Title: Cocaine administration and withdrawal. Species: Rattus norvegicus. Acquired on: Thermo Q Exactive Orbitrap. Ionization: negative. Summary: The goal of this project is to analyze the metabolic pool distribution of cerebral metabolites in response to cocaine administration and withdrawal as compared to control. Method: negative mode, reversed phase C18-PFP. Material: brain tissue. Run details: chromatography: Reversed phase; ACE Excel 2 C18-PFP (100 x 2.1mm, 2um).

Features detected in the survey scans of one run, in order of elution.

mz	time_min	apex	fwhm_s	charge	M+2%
413.2	4.40	1.6e4	2	-	-
496.9	4.40	9.1e3	3	1	-
206.1	4.41	1.1e4	3	-	-
331.2	4.41	1.7e4	2	1	-
297.2	4.42	1.5e4	2	1	-
346.1	4.42	7.4e3	2	-	-
330.2	4.42	6.2e3	3	-	-
955.2	4.43	1.2e4	2	-	-
875.4	4.43	7.6e3	2	-	-
970.8	4.44	1.4e4	3	1	-
955.8	4.44	7.4e3	3	-	-
971.5	4.45	5.8e3	2	-	-
235.2	4.45	2.3e4	2	-	-
154.2	4.45	8.9e3	3	-	-
466.3	4.45	8.5e3	3	-	-
973.2	4.45	6.5e3	2	-	-
493.3	4.46	2.2e4	2	1	-
304.2	4.46	1.3e4	2	-	-
814.6	4.46	1.2e4	3	-	-
239.1	4.46	7.2e3	3	-	-
809.1	4.47	1.1e4	2	-	-
793.5	4.48	1.2e4	2	-	-
338.2	4.48	7.7e3	2	-	-
943.8	4.49	1.2e4	3	1	-
795.7	4.49	7.1e3	3	-	-
250.6	4.49	8.0e3	5	-	-
354.2	4.49	6.2e3	3	-	-
955.3	4.50	1.6e4	2	-	-
449.3	4.51	6.9e3	5	-	-
493.3	4.52	3.9e4	2	-	-
515.3	4.52	2.3e4	2	1	18
235.2	4.52	2.3e4	2	-	-
528.3	4.52	1.9e4	2	1	14
598.9	4.52	1.1e4	1	-	-
550.3	4.52	8.3e3	2	1	26
263.6	4.52	7.4e3	2	-	-
621.2	4.52	6.4e3	2	1	-
424.3	4.53	1.5e4	3	1	-
166.1	4.53	1.4e4	2	-	-
392.3	4.53	1.3e4	2	-	-
